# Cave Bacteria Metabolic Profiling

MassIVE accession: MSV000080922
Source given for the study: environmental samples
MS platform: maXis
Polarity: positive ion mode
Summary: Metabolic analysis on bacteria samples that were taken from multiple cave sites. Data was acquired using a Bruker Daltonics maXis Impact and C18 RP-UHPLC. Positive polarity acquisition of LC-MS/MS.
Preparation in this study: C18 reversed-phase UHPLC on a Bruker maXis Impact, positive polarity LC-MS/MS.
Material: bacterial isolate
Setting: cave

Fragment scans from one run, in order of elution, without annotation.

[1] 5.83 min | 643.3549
| No. | mass | Height |
| :--- | :--- | :--- |
| 1 | 126.054 | 263 |
| 2 | 142.024 | 349 |
| 3 | 151.087 | 294 |
| 4 | 166.025 | 166 |
| 5 | 168.064 | 999 |
| 6 | 184.036 | 251 |
| 7 | 193.098 | 230 |
| 8 | 206.022 | 138 |
| 9 | 248.032 | 251 |
| 10 | 249.064 | 171 |
| 11 | 284.054 | 379 |
| 12 | 291.073 | 404 |
| 13 | 309.084 | 141 |
| 14 | 327.092 | 218 |

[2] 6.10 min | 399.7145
| No. | mass | Height |
| :--- | :--- | :--- |
| 1 | 120.080 | 999 |
| 2 | 120.098 | 236 |
| 3 | 130.063 | 257 |
| 4 | 136.074 | 757 |
| 5 | 144.080 | 880 |
| 6 | 159.095 | 291 |
| 7 | 171.095 | 257 |
| 8 | 182.061 | 464 |
| 9 | 184.112 | 329 |
| 10 | 187.085 | 263 |
| 11 | 191.081 | 519 |
| 12 | 198.127 | 424 |
| 13 | 211.136 | 295 |
| 14 | 252.175 | 248 |

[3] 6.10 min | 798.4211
| No. | mass | Height |
| :--- | :--- | :--- |
| 1 | 120.080 | 200 |
| 2 | 136.075 | 252 |
| 3 | 181.097 | 176 |
| 4 | 191.082 | 141 |
| 5 | 252.177 | 181 |
| 6 | 254.188 | 120 |
| 7 | 266.191 | 999 |
| 8 | 278.191 | 300 |
| 9 | 313.156 | 258 |
| 10 | 350.151 | 172 |
| 11 | 458.279 | 455 |
| 12 | 459.279 | 119 |
| 13 | 486.273 | 163 |
| 14 | 487.283 | 151 |

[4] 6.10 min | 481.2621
| No. | mass | Height |
| :--- | :--- | :--- |
| 1 | 81.032 | 154 |
| 2 | 85.029 | 178 |
| 3 | 99.064 | 110 |
| 4 | 109.099 | 188 |
| 5 | 127.038 | 127 |
| 6 | 145.048 | 201 |
| 7 | 172.098 | 117 |
| 8 | 173.152 | 129 |
| 9 | 261.142 | 106 |
| 10 | 285.243 | 107 |
| 11 | 299.256 | 192 |
| 12 | 369.264 | 152 |
| 13 | 370.263 | 125 |
| 14 | 481.260 | 999 |

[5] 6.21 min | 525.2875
| No. | mass | Height |
| :--- | :--- | :--- |
| 1 | 103.056 | 71 |
| 2 | 129.100 | 130 |
| 3 | 133.067 | 72 |
| 4 | 172.098 | 64 |
| 5 | 186.043 | 64 |
| 6 | 241.080 | 73 |
| 7 | 243.140 | 66 |
| 8 | 280.268 | 64 |
| 9 | 293.008 | 69 |
| 10 | 337.102 | 196 |
| 11 | 338.121 | 71 |
| 12 | 351.069 | 64 |
| 13 | 394.164 | 64 |
| 14 | 525.286 | 999 |

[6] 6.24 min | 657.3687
| No. | mass | Height |
| :--- | :--- | :--- |
| 1 | 126.056 | 241 |
| 2 | 151.085 | 284 |
| 3 | 168.065 | 999 |
| 4 | 184.038 | 359 |
| 5 | 193.098 | 338 |
| 6 | 231.048 | 188 |
| 7 | 232.040 | 162 |
| 8 | 248.031 | 240 |
| 9 | 249.064 | 188 |
| 10 | 266.042 | 168 |
| 11 | 284.050 | 376 |
| 12 | 291.072 | 340 |
| 13 | 309.084 | 175 |
| 14 | 327.091 | 168 |

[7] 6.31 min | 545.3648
| No. | mass | Height |
| :--- | :--- | :--- |
| 1 | 153.062 | 40 |
| 2 | 172.097 | 81 |
| 3 | 240.100 | 49 |
| 4 | 267.154 | 46 |
| 5 | 287.155 | 43 |
| 6 | 303.145 | 56 |
| 7 | 317.141 | 71 |
| 8 | 319.766 | 44 |
| 9 | 323.163 | 86 |
| 10 | 335.152 | 88 |
| 11 | 336.169 | 61 |
| 12 | 463.249 | 40 |
| 13 | 503.314 | 103 |
| 14 | 545.365 | 999 |

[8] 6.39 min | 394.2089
| No. | mass | Height |
| :--- | :--- | :--- |
| 1 | 77.004 | 474 |
| 2 | 84.048 | 446 |
| 3 | 120.009 | 999 |
| 4 | 120.977 | 948 |
| 5 | 149.024 | 463 |
| 6 | 197.199 | 592 |
| 7 | 211.147 | 660 |
| 8 | 213.130 | 547 |
| 9 | 235.079 | 451 |
| 10 | 317.143 | 581 |
| 11 | 331.123 | 592 |
| 12 | 335.155 | 672 |
| 13 | 351.195 | 598 |
| 14 | 357.171 | 480 |

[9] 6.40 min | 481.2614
| No. | mass | Height |
| :--- | :--- | :--- |
| 1 | 132.067 | 67 |
| 2 | 157.110 | 69 |
| 3 | 172.093 | 122 |
| 4 | 194.028 | 79 |
| 5 | 254.096 | 101 |
| 6 | 265.124 | 71 |
| 7 | 298.012 | 78 |
| 8 | 311.255 | 125 |
| 9 | 324.963 | 71 |
| 10 | 332.702 | 68 |
| 11 | 370.138 | 74 |
| 12 | 380.233 | 73 |
| 13 | 395.078 | 71 |
| 14 | 481.263 | 999 |

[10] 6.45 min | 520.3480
| No. | mass | Height |
| :--- | :--- | :--- |
| 1 | 126.055 | 440 |
| 2 | 127.037 | 119 |
| 3 | 138.054 | 999 |
| 4 | 138.075 | 157 |
| 5 | 139.058 | 137 |
| 6 | 144.066 | 146 |
| 7 | 168.064 | 291 |
| 8 | 169.071 | 106 |
| 9 | 172.094 | 91 |
| 10 | 186.076 | 307 |
| 11 | 204.086 | 286 |
| 12 | 205.089 | 92 |
| 13 | 299.264 | 108 |
| 14 | 313.199 | 117 |

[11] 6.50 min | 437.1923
| No. | mass | Height |
| :--- | :--- | :--- |
| 1 | 85.960 | 139 |
| 2 | 98.061 | 174 |
| 3 | 131.976 | 127 |
| 4 | 211.032 | 137 |
| 5 | 223.152 | 135 |
| 6 | 229.041 | 135 |
| 7 | 233.171 | 143 |
| 8 | 263.128 | 139 |
| 9 | 277.119 | 133 |
| 10 | 294.176 | 133 |
| 11 | 299.190 | 139 |
| 12 | 348.972 | 149 |
| 13 | 393.157 | 141 |
| 14 | 437.192 | 999 |

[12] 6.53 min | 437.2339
| No. | mass | Height |
| :--- | :--- | :--- |
| 1 | 87.043 | 119 |
| 2 | 97.064 | 92 |
| 3 | 98.983 | 103 |
| 4 | 138.048 | 89 |
| 5 | 144.047 | 100 |
| 6 | 198.072 | 89 |
| 7 | 213.101 | 114 |
| 8 | 216.071 | 145 |
| 9 | 237.094 | 95 |
| 10 | 249.185 | 138 |
| 11 | 283.111 | 89 |
| 12 | 305.077 | 90 |
| 13 | 377.212 | 97 |
| 14 | 437.233 | 999 |

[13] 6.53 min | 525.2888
| No. | mass | Height |
| :--- | :--- | :--- |
| 1 | 110.073 | 65 |
| 2 | 138.052 | 78 |
| 3 | 139.060 | 99 |
| 4 | 140.061 | 84 |
| 5 | 144.067 | 95 |
| 6 | 163.076 | 58 |
| 7 | 172.096 | 86 |
| 8 | 198.978 | 58 |
| 9 | 206.090 | 104 |
| 10 | 211.144 | 67 |
| 11 | 219.126 | 58 |
| 12 | 226.940 | 75 |
| 13 | 362.866 | 58 |
| 14 | 525.287 | 999 |

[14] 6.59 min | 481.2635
| No. | mass | Height |
| :--- | :--- | :--- |
| 1 | 90.980 | 61 |
| 2 | 110.073 | 66 |
| 3 | 172.098 | 262 |
| 4 | 173.102 | 75 |
| 5 | 174.904 | 68 |
| 6 | 211.083 | 68 |
| 7 | 236.162 | 66 |
| 8 | 254.105 | 66 |
| 9 | 255.770 | 76 |
| 10 | 317.138 | 63 |
| 11 | 351.256 | 64 |
| 12 | 422.875 | 63 |
| 13 | 479.206 | 103 |
| 14 | 481.261 | 999 |

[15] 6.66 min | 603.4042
| No. | mass | Height |
| :--- | :--- | :--- |
| 1 | 130.089 | 109 |
| 2 | 160.006 | 106 |
| 3 | 215.142 | 122 |
| 4 | 227.104 | 103 |
| 5 | 234.899 | 113 |
| 6 | 266.132 | 116 |
| 7 | 314.171 | 103 |
| 8 | 345.198 | 118 |
| 9 | 362.147 | 104 |
| 10 | 376.243 | 122 |
| 11 | 402.054 | 104 |
| 12 | 543.553 | 113 |
| 13 | 601.257 | 160 |
| 14 | 603.407 | 999 |

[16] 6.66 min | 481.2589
| No. | mass | Height |
| :--- | :--- | :--- |
| 1 | 128.034 | 77 |
| 2 | 154.006 | 56 |
| 3 | 155.012 | 55 |
| 4 | 160.055 | 58 |
| 5 | 172.096 | 120 |
| 6 | 172.128 | 56 |
| 7 | 208.102 | 83 |
| 8 | 209.115 | 81 |
| 9 | 263.037 | 59 |
| 10 | 308.074 | 81 |
| 11 | 339.289 | 71 |
| 12 | 346.174 | 56 |
| 13 | 424.852 | 57 |
| 14 | 481.261 | 999 |

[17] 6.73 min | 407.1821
| No. | mass | Height |
| :--- | :--- | :--- |
| 1 | 135.083 | 134 |
| 2 | 149.098 | 161 |
| 3 | 190.119 | 172 |
| 4 | 191.106 | 147 |
| 5 | 209.119 | 132 |
| 6 | 250.089 | 138 |
| 7 | 273.107 | 182 |
| 8 | 278.142 | 152 |
| 9 | 296.150 | 277 |
| 10 | 323.238 | 132 |
| 11 | 359.255 | 209 |
| 12 | 391.192 | 204 |
| 13 | 394.082 | 147 |
| 14 | 407.182 | 999 |

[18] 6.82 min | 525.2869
| No. | mass | Height |
| :--- | :--- | :--- |
| 1 | 113.071 | 98 |
| 2 | 140.075 | 155 |
| 3 | 147.089 | 155 |
| 4 | 148.002 | 109 |
| 5 | 160.099 | 100 |
| 6 | 184.071 | 157 |
| 7 | 253.145 | 105 |
| 8 | 287.078 | 108 |
| 9 | 288.170 | 100 |
| 10 | 299.174 | 136 |
| 11 | 319.070 | 106 |
| 12 | 328.192 | 144 |
| 13 | 389.247 | 103 |
| 14 | 525.285 | 999 |

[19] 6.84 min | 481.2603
| No. | mass | Height |
| :--- | :--- | :--- |
| 1 | 146.076 | 75 |
| 2 | 160.064 | 65 |
| 3 | 172.097 | 105 |
| 4 | 175.038 | 65 |
| 5 | 212.909 | 63 |
| 6 | 254.099 | 72 |
| 7 | 261.010 | 67 |
| 8 | 274.070 | 66 |
| 9 | 303.056 | 63 |
| 10 | 304.127 | 68 |
| 11 | 382.706 | 66 |
| 12 | 390.158 | 78 |
| 13 | 428.267 | 67 |
| 14 | 481.262 | 999 |

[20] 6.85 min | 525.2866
| No. | mass | Height |
| :--- | :--- | :--- |
| 1 | 172.095 | 70 |
| 2 | 192.960 | 72 |
| 3 | 203.139 | 72 |
| 4 | 217.145 | 66 |
| 5 | 243.969 | 66 |
| 6 | 271.116 | 69 |
| 7 | 275.193 | 68 |
| 8 | 282.118 | 66 |
| 9 | 284.960 | 66 |
| 10 | 296.199 | 70 |
| 11 | 315.192 | 120 |
| 12 | 371.179 | 72 |
| 13 | 429.239 | 67 |
| 14 | 525.288 | 999 |

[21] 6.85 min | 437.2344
| No. | mass | Height |
| :--- | :--- | :--- |
| 1 | 85.063 | 70 |
| 2 | 149.092 | 67 |
| 3 | 152.945 | 68 |
| 4 | 164.929 | 126 |
| 5 | 190.980 | 80 |
| 6 | 206.041 | 69 |
| 7 | 211.057 | 78 |
| 8 | 212.094 | 67 |
| 9 | 229.158 | 69 |
| 10 | 263.892 | 69 |
| 11 | 265.247 | 69 |
| 12 | 266.093 | 69 |
| 13 | 380.317 | 141 |
| 14 | 437.235 | 999 |

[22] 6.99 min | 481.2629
| No. | mass | Height |
| :--- | :--- | :--- |
| 1 | 107.964 | 64 |
| 2 | 172.095 | 112 |
| 3 | 173.013 | 61 |
| 4 | 229.083 | 62 |
| 5 | 242.091 | 63 |
| 6 | 253.117 | 67 |
| 7 | 254.092 | 93 |
| 8 | 262.166 | 68 |
| 9 | 268.889 | 64 |
| 10 | 270.027 | 60 |
| 11 | 313.272 | 88 |
| 12 | 341.060 | 67 |
| 13 | 479.255 | 63 |
| 14 | 481.262 | 999 |

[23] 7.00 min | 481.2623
| No. | mass | Height |
| :--- | :--- | :--- |
| 1 | 118.067 | 79 |
| 2 | 123.079 | 74 |
| 3 | 133.065 | 85 |
| 4 | 175.043 | 78 |
| 5 | 186.181 | 77 |
| 6 | 216.998 | 87 |
| 7 | 254.097 | 151 |
| 8 | 262.139 | 75 |
| 9 | 279.228 | 85 |
| 10 | 295.156 | 77 |
| 11 | 381.307 | 78 |
| 12 | 402.117 | 78 |
| 13 | 405.285 | 80 |
| 14 | 481.260 | 999 |

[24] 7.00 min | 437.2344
| No. | mass | Height |
| :--- | :--- | :--- |
| 1 | 164.924 | 91 |
| 2 | 170.087 | 98 |
| 3 | 172.068 | 91 |
| 4 | 172.092 | 133 |
| 5 | 179.162 | 109 |
| 6 | 189.100 | 95 |
| 7 | 197.004 | 91 |
| 8 | 198.075 | 94 |
| 9 | 227.164 | 98 |
| 10 | 254.100 | 95 |
| 11 | 322.156 | 94 |
| 12 | 341.041 | 91 |
| 13 | 351.159 | 99 |
| 14 | 437.233 | 999 |

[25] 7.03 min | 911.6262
| No. | mass | Height |
| :--- | :--- | :--- |
| 1 | 200.958 | 49 |
| 2 | 201.003 | 44 |
| 3 | 330.226 | 52 |
| 4 | 426.821 | 52 |
| 5 | 483.170 | 44 |
| 6 | 514.803 | 52 |
| 7 | 515.322 | 77 |
| 8 | 530.179 | 59 |
| 9 | 535.060 | 54 |
| 10 | 540.176 | 48 |
| 11 | 603.027 | 43 |
| 12 | 839.842 | 63 |
| 13 | 909.390 | 48 |
| 14 | 911.629 | 999 |

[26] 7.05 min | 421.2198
| No. | mass | Height |
| :--- | :--- | :--- |
| 1 | 87.042 | 48 |
| 2 | 145.000 | 44 |
| 3 | 146.021 | 45 |
| 4 | 206.111 | 49 |
| 5 | 263.018 | 45 |
| 6 | 269.825 | 46 |
| 7 | 300.160 | 53 |
| 8 | 309.132 | 48 |
| 9 | 326.139 | 52 |
| 10 | 362.227 | 62 |
| 11 | 379.222 | 46 |
| 12 | 393.010 | 44 |
| 13 | 393.258 | 44 |
| 14 | 421.217 | 999 |

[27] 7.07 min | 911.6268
| No. | mass | Height |
| :--- | :--- | :--- |
| 1 | 175.096 | 44 |
| 2 | 213.081 | 51 |
| 3 | 229.149 | 52 |
| 4 | 315.166 | 64 |
| 5 | 374.984 | 48 |
| 6 | 498.353 | 46 |
| 7 | 533.268 | 52 |
| 8 | 554.279 | 48 |
| 9 | 613.749 | 46 |
| 10 | 615.173 | 46 |
| 11 | 704.151 | 50 |
| 12 | 806.034 | 48 |
| 13 | 901.232 | 44 |
| 14 | 911.625 | 999 |

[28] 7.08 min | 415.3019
| No. | mass | Height |
| :--- | :--- | :--- |
| 1 | 138.160 | 43 |
| 2 | 172.094 | 71 |
| 3 | 172.922 | 44 |
| 4 | 178.125 | 44 |
| 5 | 181.104 | 44 |
| 6 | 223.209 | 44 |
| 7 | 275.995 | 49 |
| 8 | 282.202 | 49 |
| 9 | 311.143 | 49 |
| 10 | 327.184 | 59 |
| 11 | 350.284 | 50 |
| 12 | 413.255 | 48 |
| 13 | 413.324 | 65 |
| 14 | 415.303 | 999 |

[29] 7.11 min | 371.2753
| No. | mass | Height |
| :--- | :--- | :--- |
| 1 | 98.931 | 84 |
| 2 | 136.992 | 70 |
| 3 | 137.097 | 72 |
| 4 | 167.000 | 70 |
| 5 | 175.119 | 80 |
| 6 | 181.139 | 80 |
| 7 | 245.100 | 78 |
| 8 | 245.916 | 67 |
| 9 | 277.030 | 73 |
| 10 | 287.931 | 67 |
| 11 | 293.768 | 67 |
| 12 | 313.189 | 116 |
| 13 | 369.287 | 106 |
| 14 | 371.276 | 999 |

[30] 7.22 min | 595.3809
| No. | mass | Height |
| :--- | :--- | :--- |
| 1 | 127.039 | 34 |
| 2 | 137.106 | 36 |
| 3 | 148.981 | 33 |
| 4 | 156.072 | 35 |
| 5 | 183.156 | 36 |
| 6 | 232.198 | 31 |
| 7 | 317.111 | 43 |
| 8 | 319.224 | 101 |
| 9 | 333.206 | 32 |
| 10 | 343.218 | 33 |
| 11 | 487.996 | 36 |
| 12 | 509.270 | 56 |
| 13 | 525.285 | 74 |
| 14 | 595.381 | 999 |

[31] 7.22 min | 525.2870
| No. | mass | Height |
| :--- | :--- | :--- |
| 1 | 129.069 | 72 |
| 2 | 140.082 | 62 |
| 3 | 184.071 | 62 |
| 4 | 197.158 | 61 |
| 5 | 211.037 | 64 |
| 6 | 217.063 | 76 |
| 7 | 250.174 | 66 |
| 8 | 251.127 | 78 |
| 9 | 269.150 | 109 |
| 10 | 301.138 | 267 |
| 11 | 302.144 | 76 |
| 12 | 319.244 | 62 |
| 13 | 323.173 | 62 |
| 14 | 525.286 | 999 |

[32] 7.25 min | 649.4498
| No. | mass | Height |
| :--- | :--- | :--- |
| 1 | 172.091 | 80 |
| 2 | 215.079 | 58 |
| 3 | 216.109 | 51 |
| 4 | 243.237 | 53 |
| 5 | 261.049 | 53 |
| 6 | 301.135 | 80 |
| 7 | 322.241 | 54 |
| 8 | 333.238 | 52 |
| 9 | 335.128 | 58 |
| 10 | 336.709 | 54 |
| 11 | 415.063 | 54 |
| 12 | 531.419 | 51 |
| 13 | 570.072 | 58 |
| 14 | 649.448 | 999 |

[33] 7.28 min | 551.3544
| No. | mass | Height |
| :--- | :--- | :--- |
| 1 | 110.109 | 93 |
| 2 | 113.965 | 66 |
| 3 | 142.068 | 95 |
| 4 | 172.092 | 124 |
| 5 | 203.100 | 66 |
| 6 | 277.215 | 69 |
| 7 | 284.118 | 78 |
| 8 | 286.280 | 68 |
| 9 | 288.933 | 79 |
| 10 | 301.143 | 97 |
| 11 | 326.227 | 73 |
| 12 | 424.799 | 72 |
| 13 | 493.315 | 90 |
| 14 | 551.354 | 999 |

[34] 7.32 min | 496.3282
| No. | mass | Height |
| :--- | :--- | :--- |
| 1 | 89.058 | 51 |
| 2 | 127.069 | 46 |
| 3 | 172.099 | 63 |
| 4 | 197.127 | 80 |
| 5 | 219.076 | 51 |
| 6 | 235.152 | 46 |
| 7 | 243.119 | 46 |
| 8 | 248.138 | 46 |
| 9 | 301.135 | 74 |
| 10 | 313.194 | 49 |
| 11 | 327.290 | 52 |
| 12 | 339.179 | 54 |
| 13 | 447.286 | 70 |
| 14 | 496.326 | 999 |

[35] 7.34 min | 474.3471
| No. | mass | Height |
| :--- | :--- | :--- |
| 1 | 87.049 | 118 |
| 2 | 101.096 | 161 |
| 3 | 164.924 | 205 |
| 4 | 172.093 | 199 |
| 5 | 201.026 | 127 |
| 6 | 249.112 | 138 |
| 7 | 259.052 | 125 |
| 8 | 295.074 | 132 |
| 9 | 304.151 | 154 |
| 10 | 367.332 | 129 |
| 11 | 372.214 | 121 |
| 12 | 393.117 | 196 |
| 13 | 404.241 | 141 |
| 14 | 474.347 | 999 |

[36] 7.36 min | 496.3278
| No. | mass | Height |
| :--- | :--- | :--- |
| 1 | 109.101 | 123 |
| 2 | 158.076 | 152 |
| 3 | 192.074 | 147 |
| 4 | 221.124 | 108 |
| 5 | 237.042 | 108 |
| 6 | 239.148 | 140 |
| 7 | 253.176 | 109 |
| 8 | 267.109 | 103 |
| 9 | 301.136 | 105 |
| 10 | 390.248 | 141 |
| 11 | 413.235 | 109 |
| 12 | 422.221 | 117 |
| 13 | 494.316 | 141 |
| 14 | 496.326 | 999 |

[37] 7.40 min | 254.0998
| No. | mass | Height |
| :--- | :--- | :--- |
| 1 | 87.044 | 179 |
| 2 | 91.065 | 54 |
| 3 | 128.059 | 58 |
| 4 | 129.068 | 75 |
| 5 | 131.085 | 151 |
| 6 | 172.098 | 61 |
| 7 | 173.100 | 66 |
| 8 | 173.131 | 101 |
| 9 | 174.106 | 141 |
| 10 | 184.034 | 128 |
| 11 | 198.093 | 57 |
| 12 | 213.036 | 999 |
| 13 | 214.040 | 106 |
| 14 | 239.054 | 64 |

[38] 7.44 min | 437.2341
| No. | mass | Height |
| :--- | :--- | :--- |
| 1 | 130.084 | 120 |
| 2 | 135.086 | 108 |
| 3 | 137.134 | 110 |
| 4 | 144.065 | 84 |
| 5 | 174.988 | 92 |
| 6 | 177.143 | 80 |
| 7 | 232.041 | 78 |
| 8 | 259.167 | 85 |
| 9 | 275.111 | 78 |
| 10 | 294.205 | 82 |
| 11 | 361.281 | 82 |
| 12 | 412.213 | 79 |
| 13 | 435.223 | 98 |
| 14 | 437.234 | 999 |

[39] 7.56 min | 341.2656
| No. | mass | Height |
| :--- | :--- | :--- |
| 1 | 93.071 | 114 |
| 2 | 105.031 | 111 |
| 3 | 106.980 | 111 |
| 4 | 107.091 | 105 |
| 5 | 111.058 | 95 |
| 6 | 123.116 | 103 |
| 7 | 158.093 | 97 |
| 8 | 181.905 | 108 |
| 9 | 183.148 | 111 |
| 10 | 216.039 | 114 |
| 11 | 257.114 | 132 |
| 12 | 257.203 | 103 |
| 13 | 299.186 | 105 |
| 14 | 341.267 | 999 |

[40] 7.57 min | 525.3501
| No. | mass | Height |
| :--- | :--- | :--- |
| 1 | 115.039 | 24 |
| 2 | 119.091 | 24 |
| 3 | 172.094 | 37 |
| 4 | 249.110 | 46 |
| 5 | 254.104 | 33 |
| 6 | 293.135 | 24 |
| 7 | 297.238 | 38 |
| 8 | 301.141 | 30 |
| 9 | 311.945 | 24 |
| 10 | 331.213 | 37 |
| 11 | 389.258 | 26 |
| 12 | 396.762 | 27 |
| 13 | 523.278 | 25 |
| 14 | 525.348 | 999 |

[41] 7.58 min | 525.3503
| No. | mass | Height |
| :--- | :--- | :--- |
| 1 | 133.083 | 34 |
| 2 | 172.096 | 57 |
| 3 | 174.003 | 30 |
| 4 | 212.095 | 31 |
| 5 | 254.103 | 52 |
| 6 | 301.140 | 46 |
| 7 | 310.202 | 25 |
| 8 | 365.196 | 26 |
| 9 | 389.248 | 69 |
| 10 | 419.986 | 27 |
| 11 | 448.291 | 28 |
| 12 | 505.334 | 30 |
| 13 | 520.533 | 29 |
| 14 | 525.348 | 999 |

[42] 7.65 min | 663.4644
| No. | mass | Height |
| :--- | :--- | :--- |
| 1 | 75.968 | 56 |
| 2 | 186.953 | 44 |
| 3 | 191.145 | 42 |
| 4 | 291.188 | 48 |
| 5 | 325.178 | 43 |
| 6 | 337.027 | 45 |
| 7 | 343.218 | 43 |
| 8 | 347.245 | 78 |
| 9 | 376.249 | 49 |
| 10 | 546.356 | 42 |
| 11 | 582.061 | 47 |
| 12 | 639.890 | 49 |
| 13 | 661.715 | 45 |
| 14 | 663.463 | 999 |

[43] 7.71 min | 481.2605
| No. | mass | Height |
| :--- | :--- | :--- |
| 1 | 116.992 | 50 |
| 2 | 122.878 | 52 |
| 3 | 124.084 | 50 |
| 4 | 145.067 | 57 |
| 5 | 147.101 | 58 |
| 6 | 185.908 | 59 |
| 7 | 218.118 | 51 |
| 8 | 219.057 | 51 |
| 9 | 237.125 | 57 |
| 10 | 254.102 | 111 |
| 11 | 256.823 | 58 |
| 12 | 282.853 | 52 |
| 13 | 310.882 | 55 |
| 14 | 481.261 | 999 |

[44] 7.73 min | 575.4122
| No. | mass | Height |
| :--- | :--- | :--- |
| 1 | 110.075 | 53 |
| 2 | 173.079 | 53 |
| 3 | 187.040 | 59 |
| 4 | 202.933 | 53 |
| 5 | 223.150 | 58 |
| 6 | 268.115 | 66 |
| 7 | 299.943 | 52 |
| 8 | 301.211 | 55 |
| 9 | 343.224 | 66 |
| 10 | 361.279 | 57 |
| 11 | 404.206 | 53 |
| 12 | 487.246 | 53 |
| 13 | 516.328 | 53 |
| 14 | 575.409 | 999 |

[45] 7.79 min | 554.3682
| No. | mass | Height |
| :--- | :--- | :--- |
| 1 | 109.106 | 38 |
| 2 | 153.060 | 36 |
| 3 | 158.081 | 40 |
| 4 | 216.141 | 100 |
| 5 | 234.144 | 54 |
| 6 | 244.136 | 47 |
| 7 | 262.142 | 38 |
| 8 | 263.146 | 35 |
| 9 | 279.178 | 33 |
| 10 | 280.157 | 37 |
| 11 | 308.149 | 73 |
| 12 | 389.244 | 55 |
| 13 | 529.354 | 49 |
| 14 | 554.370 | 999 |

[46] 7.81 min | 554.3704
| No. | mass | Height |
| :--- | :--- | :--- |
| 1 | 110.105 | 25 |
| 2 | 135.116 | 36 |
| 3 | 234.149 | 32 |
| 4 | 262.142 | 24 |
| 5 | 276.167 | 29 |
| 6 | 313.202 | 29 |
| 7 | 389.248 | 43 |
| 8 | 390.268 | 23 |
| 9 | 445.281 | 29 |
| 10 | 447.290 | 26 |
| 11 | 448.300 | 34 |
| 12 | 469.350 | 36 |
| 13 | 505.331 | 33 |
| 14 | 554.369 | 999 |

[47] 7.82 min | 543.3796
| No. | mass | Height |
| :--- | :--- | :--- |
| 1 | 117.091 | 530 |
| 2 | 157.119 | 232 |
| 3 | 175.132 | 541 |
| 4 | 313.197 | 496 |
| 5 | 331.206 | 255 |
| 6 | 371.238 | 385 |
| 7 | 372.243 | 225 |
| 8 | 389.252 | 649 |
| 9 | 429.270 | 223 |
| 10 | 447.290 | 999 |
| 11 | 448.300 | 444 |
| 12 | 505.333 | 719 |
| 13 | 506.338 | 239 |
| 14 | 541.278 | 264 |

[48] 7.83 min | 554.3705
| No. | mass | Height |
| :--- | :--- | :--- |
| 1 | 90.974 | 25 |
| 2 | 146.916 | 28 |
| 3 | 172.095 | 29 |
| 4 | 244.133 | 26 |
| 5 | 288.125 | 26 |
| 6 | 308.143 | 28 |
| 7 | 309.153 | 23 |
| 8 | 331.201 | 23 |
| 9 | 385.177 | 26 |
| 10 | 389.254 | 37 |
| 11 | 418.232 | 28 |
| 12 | 505.331 | 26 |
| 13 | 551.512 | 41 |
| 14 | 554.370 | 999 |

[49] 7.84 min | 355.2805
| No. | mass | Height |
| :--- | :--- | :--- |
| 1 | 101.096 | 120 |
| 2 | 109.099 | 120 |
| 3 | 149.056 | 108 |
| 4 | 149.112 | 109 |
| 5 | 165.106 | 104 |
| 6 | 172.966 | 109 |
| 7 | 183.097 | 108 |
| 8 | 217.907 | 104 |
| 9 | 227.110 | 120 |
| 10 | 229.197 | 130 |
| 11 | 282.088 | 106 |
| 12 | 309.370 | 106 |
| 13 | 353.248 | 109 |
| 14 | 355.281 | 999 |

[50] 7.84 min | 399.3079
| No. | mass | Height |
| :--- | :--- | :--- |
| 1 | 111.085 | 75 |
| 2 | 117.957 | 70 |
| 3 | 127.058 | 64 |
| 4 | 131.089 | 78 |
| 5 | 152.041 | 58 |
| 6 | 154.895 | 60 |
| 7 | 156.886 | 64 |
| 8 | 158.081 | 65 |
| 9 | 187.056 | 67 |
| 10 | 287.182 | 58 |
| 11 | 300.162 | 63 |
| 12 | 371.964 | 66 |
| 13 | 397.235 | 95 |
| 14 | 399.307 | 999 |

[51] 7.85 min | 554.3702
| No. | mass | Height |
| :--- | :--- | :--- |
| 1 | 101.058 | 23 |
| 2 | 117.090 | 23 |
| 3 | 124.051 | 22 |
| 4 | 177.058 | 20 |
| 5 | 184.936 | 22 |
| 6 | 211.137 | 35 |
| 7 | 249.113 | 21 |
| 8 | 262.138 | 31 |
| 9 | 278.839 | 25 |
| 10 | 305.155 | 32 |
| 11 | 331.209 | 21 |
| 12 | 389.252 | 26 |
| 13 | 505.330 | 23 |
| 14 | 554.371 | 999 |

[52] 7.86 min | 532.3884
| No. | mass | Height |
| :--- | :--- | :--- |
| 1 | 79.065 | 707 |
| 2 | 87.043 | 890 |
| 3 | 99.079 | 883 |
| 4 | 108.084 | 649 |
| 5 | 115.078 | 999 |
| 6 | 117.090 | 751 |
| 7 | 139.115 | 569 |
| 8 | 172.096 | 737 |
| 9 | 175.032 | 576 |
| 10 | 175.134 | 758 |
| 11 | 226.126 | 788 |
| 12 | 254.132 | 795 |
| 13 | 301.134 | 576 |
| 14 | 532.394 | 860 |

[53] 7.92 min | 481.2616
| No. | mass | Height |
| :--- | :--- | :--- |
| 1 | 80.947 | 74 |
| 2 | 152.841 | 65 |
| 3 | 165.146 | 64 |
| 4 | 172.101 | 82 |
| 5 | 184.888 | 81 |
| 6 | 223.065 | 134 |
| 7 | 225.042 | 107 |
| 8 | 240.075 | 67 |
| 9 | 253.015 | 66 |
| 10 | 273.035 | 63 |
| 11 | 282.055 | 69 |
| 12 | 344.166 | 81 |
| 13 | 361.164 | 65 |
| 14 | 481.263 | 999 |

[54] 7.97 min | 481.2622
| No. | mass | Height |
| :--- | :--- | :--- |
| 1 | 183.143 | 68 |
| 2 | 184.889 | 141 |
| 3 | 186.103 | 65 |
| 4 | 213.072 | 70 |
| 5 | 252.134 | 62 |
| 6 | 285.011 | 75 |
| 7 | 302.068 | 78 |
| 8 | 320.941 | 75 |
| 9 | 325.971 | 65 |
| 10 | 343.182 | 78 |
| 11 | 409.458 | 77 |
| 12 | 463.802 | 65 |
| 13 | 479.294 | 69 |
| 14 | 481.263 | 999 |

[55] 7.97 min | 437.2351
| No. | mass | Height |
| :--- | :--- | :--- |
| 1 | 95.084 | 114 |
| 2 | 133.106 | 95 |
| 3 | 192.103 | 80 |
| 4 | 217.101 | 79 |
| 5 | 234.884 | 91 |
| 6 | 254.913 | 102 |
| 7 | 258.176 | 84 |
| 8 | 296.217 | 85 |
| 9 | 297.138 | 85 |
| 10 | 314.052 | 79 |
| 11 | 345.868 | 106 |
| 12 | 400.076 | 80 |
| 13 | 435.281 | 80 |
| 14 | 437.235 | 999 |

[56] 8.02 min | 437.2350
| No. | mass | Height |
| :--- | :--- | :--- |
| 1 | 75.949 | 60 |
| 2 | 98.983 | 58 |
| 3 | 109.073 | 60 |
| 4 | 130.998 | 55 |
| 5 | 153.092 | 57 |
| 6 | 164.151 | 73 |
| 7 | 165.164 | 55 |
| 8 | 173.008 | 79 |
| 9 | 184.887 | 61 |
| 10 | 257.060 | 62 |
| 11 | 299.262 | 89 |
| 12 | 367.802 | 57 |
| 13 | 435.225 | 113 |
| 14 | 437.234 | 999 |

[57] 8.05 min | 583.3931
| No. | mass | Height |
| :--- | :--- | :--- |
| 1 | 98.101 | 35 |
| 2 | 184.890 | 35 |
| 3 | 219.118 | 29 |
| 4 | 240.082 | 34 |
| 5 | 252.870 | 30 |
| 6 | 297.059 | 29 |
| 7 | 321.147 | 31 |
| 8 | 331.205 | 35 |
| 9 | 371.223 | 31 |
| 10 | 389.253 | 87 |
| 11 | 447.291 | 89 |
| 12 | 505.336 | 31 |
| 13 | 506.338 | 30 |
| 14 | 583.393 | 999 |

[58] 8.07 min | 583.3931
| No. | mass | Height |
| :--- | :--- | :--- |
| 1 | 117.091 | 29 |
| 2 | 172.096 | 24 |
| 3 | 305.236 | 26 |
| 4 | 307.185 | 25 |
| 5 | 309.230 | 21 |
| 6 | 313.198 | 20 |
| 7 | 331.211 | 31 |
| 8 | 389.247 | 38 |
| 9 | 390.253 | 29 |
| 10 | 447.294 | 23 |
| 11 | 448.299 | 22 |
| 12 | 567.296 | 21 |
| 13 | 581.276 | 21 |
| 14 | 583.393 | 999 |

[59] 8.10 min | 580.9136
| No. | mass | Height |
| :--- | :--- | :--- |
| 1 | 175.135 | 384 |
| 2 | 211.099 | 999 |
| 3 | 233.177 | 325 |
| 4 | 293.169 | 368 |
| 5 | 301.139 | 349 |
| 6 | 371.230 | 396 |
| 7 | 389.251 | 450 |
| 8 | 390.251 | 345 |
| 9 | 410.460 | 306 |
| 10 | 447.292 | 752 |
| 11 | 505.328 | 396 |
| 12 | 506.333 | 470 |
| 13 | 563.375 | 396 |
| 14 | 579.347 | 447 |

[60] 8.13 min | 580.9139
| No. | mass | Height |
| :--- | :--- | :--- |
| 1 | 117.095 | 352 |
| 2 | 172.096 | 473 |
| 3 | 211.097 | 999 |
| 4 | 244.173 | 343 |
| 5 | 373.231 | 419 |
| 6 | 389.247 | 624 |
| 7 | 390.258 | 361 |
| 8 | 447.291 | 620 |
| 9 | 447.339 | 388 |
| 10 | 448.294 | 366 |
| 11 | 487.329 | 401 |
| 12 | 497.134 | 406 |
| 13 | 505.334 | 473 |
| 14 | 579.348 | 620 |
